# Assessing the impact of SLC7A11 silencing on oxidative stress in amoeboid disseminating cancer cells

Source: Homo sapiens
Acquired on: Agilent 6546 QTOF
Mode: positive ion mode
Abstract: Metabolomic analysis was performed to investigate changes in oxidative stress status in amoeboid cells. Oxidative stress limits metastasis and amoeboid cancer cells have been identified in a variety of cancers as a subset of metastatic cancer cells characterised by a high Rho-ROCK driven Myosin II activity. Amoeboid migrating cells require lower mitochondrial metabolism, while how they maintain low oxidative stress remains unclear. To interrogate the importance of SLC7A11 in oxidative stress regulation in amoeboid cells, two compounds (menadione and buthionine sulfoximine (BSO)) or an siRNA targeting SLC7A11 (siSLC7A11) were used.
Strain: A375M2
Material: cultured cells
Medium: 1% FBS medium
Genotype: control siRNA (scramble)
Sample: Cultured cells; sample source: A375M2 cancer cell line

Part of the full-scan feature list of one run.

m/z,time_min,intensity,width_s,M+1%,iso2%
169.075,9.82,5.3e3,4,-,-
289.160,9.82,4.8e3,18,-,-
585.306,9.82,4.6e3,8,-,-
214.927,9.84,1.7e4,31,-,-
352.337,9.84,5.7e3,59,-,-
201.101,9.84,4.4e3,57,-,-
195.112,9.85,5.8e3,8,-,-
320.851,9.85,4.6e3,69,-,-
109.942,9.87,8.8e3,88,-,-
298.869,9.89,1.6e4,136,-,-
495.238,9.89,1.5e4,6,31,-
269.112,9.89,1.2e4,8,-,-
300.216,9.89,1.1e4,5,-,-
169.096,9.89,5.2e3,8,-,-
180.929,9.90,1.9e4,96,-,-
498.802,9.90,6.2e3,6,52,-
410.817,9.90,5.6e3,86,-,-
239.124,9.90,5.3e3,8,-,-
520.330,9.92,1.1e4,6,-,-
541.257,9.92,6.9e3,5,-,-
334.221,9.94,1.4e4,6,-,-
117.931,9.94,1.3e4,90,-,-
416.226,9.94,6.7e3,5,-,-
174.877,9.94,5.5e3,87,-,-
429.142,9.94,5.1e3,4,-,-
450.808,9.95,1.1e4,76,-,-
198.939,9.97,2.0e4,137,-,-
288.179,9.97,1.2e4,5,-,-
414.839,9.97,7.0e3,87,-,-
278.905,9.97,6.5e3,79,-,-
609.307,9.99,5.3e3,5,-,-
320.156,9.99,5.1e3,6,-,-
370.160,10.00,5.2e3,4,-,-
275.105,10.04,1.8e4,6,18,-
297.087,10.04,1.3e4,6,-,-
126.936,10.04,1.2e4,87,-,-
732.497,10.04,6.4e3,5,-,-
133.031,10.04,5.9e3,4,-,-
214.926,10.05,1.8e4,13,-,-
295.125,10.05,1.3e4,6,-,-
539.264,10.05,1.3e4,6,-,-
186.057,10.05,6.9e3,6,-,-
1263.083,10.05,5.4e3,4,-,-
1123.073,10.05,5.3e3,6,-,-
632.794,10.05,4.9e3,5,-,-
1263.461,10.05,4.9e3,4,-,-
564.356,10.07,1.1e4,5,-,-
376.892,10.07,1.0e4,91,-,-
585.286,10.07,5.2e3,4,-,-
396.896,10.09,6.7e3,22,-,-
301.112,10.10,1.1e4,6,-,-
471.057,10.10,8.0e3,5,-,-
453.342,10.10,7.6e3,5,-,-
144.065,10.10,6.6e3,14,-,-
290.195,10.12,1.8e4,5,-,-
279.130,10.12,1.4e4,5,-,-
229.154,10.12,9.9e3,5,-,-
101.070,10.12,9.6e3,5,-,-
115.086,10.12,8.9e3,6,-,-
112.111,10.12,5.9e3,5,-,-
909.938,10.12,5.6e3,7,-,-
1023.673,10.12,5.1e3,7,-,-
818.943,10.12,4.4e3,5,-,-
334.115,10.14,1.4e4,5,-,-
251.101,10.14,9.7e3,5,-,-
819.142,10.14,6.8e3,7,-,-
819.243,10.14,6.7e3,5,-,-
653.331,10.14,5.4e3,5,-,-
362.240,10.14,4.5e3,24,-,-
190.179,10.15,2.1e4,5,-,-
779.425,10.15,2.0e4,7,-,-
714.642,10.15,1.5e4,9,-,-
1071.461,10.15,1.3e4,9,-,-
779.335,10.15,1.3e4,8,-,-
142.158,10.15,1.2e4,5,-,-
779.977,10.15,1.1e4,5,-,-
1071.329,10.15,1.0e4,7,79,-
859.567,10.15,9.6e3,6,-,-
714.472,10.15,9.4e3,6,138,-
859.466,10.15,8.4e3,8,84,-
910.044,10.15,7.7e3,7,-,-
859.760,10.15,7.2e3,12,-,-
957.511,10.15,7.2e3,8,-,-
857.965,10.15,7.1e3,7,-,-
952.282,10.15,7.0e3,5,226,-
857.975,10.15,6.9e3,5,-,-
1074.328,10.15,6.9e3,5,-,-
780.064,10.15,6.8e3,12,-,-
954.847,10.15,6.7e3,9,-,-
861.860,10.15,6.5e3,7,-,-
781.696,10.15,6.4e3,10,-,-
781.789,10.15,6.4e3,5,-,-
977.069,10.15,6.2e3,5,-,-
781.424,10.15,6.1e3,12,-,-
972.070,10.15,6.1e3,11,-,-
715.061,10.15,6.0e3,7,-,-
957.394,10.15,5.9e3,7,-,-
779.243,10.15,5.7e3,7,-,-
1224.364,10.15,5.6e3,10,-,-
875.163,10.15,5.4e3,8,-,-
